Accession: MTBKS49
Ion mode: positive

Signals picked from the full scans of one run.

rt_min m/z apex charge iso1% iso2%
3.27 176.968 7.8e1 - - -
3.27 236.992 4.8e1 - - -
3.27 178.991 4.7e1 - - -
3.29 427.008 6.9e1 - - -
3.29 429.006 6.5e1 - - -
3.29 114.959 6.4e1 - - -
3.31 310.023 1.1e2 - - -
3.31 472.076 8.0e1 - - -
3.31 862.234 5.3e1 - - -
3.31 379.989 5.1e1 - - -
3.31 149.931 4.7e1 - - -
3.32 467.070 1.3e2 1 32 -
3.32 554.032 1.2e2 - - -
3.32 998.099 9.8e1 - - -
3.32 218.121 7.9e1 - - -
3.32 1000.097 6.7e1 - - -
3.32 387.987 4.5e1 - - -
3.32 350.089 4.0e1 - - -
3.32 235.538 3.6e1 - - -
3.33 184.116 6.8e1 - - -
3.33 425.032 6.2e1 - - -
3.33 510.981 5.1e1 - - -
3.33 376.985 4.7e1 - - -
3.33 204.123 3.5e1 - - -
3.34 508.983 1.3e2 - - -
3.34 502.987 1.2e2 - - -
3.34 422.023 1.2e2 - - -
3.34 259.122 9.7e1 - - -
3.34 546.019 7.9e1 - - -
3.34 304.004 6.7e1 - - -
3.34 239.049 6.2e1 - - -
3.34 351.099 6.1e1 - - -
3.34 667.049 5.5e1 - - -
3.34 352.087 5.0e1 - - -
3.34 401.099 4.7e1 - - -
3.35 131.070 8.7e1 - - -
3.37 341.137 3.9e1 - - -
3.40 130.967 5.6e1 - - -
3.42 142.988 4.4e1 - - -
3.42 382.840 3.4e1 - - -
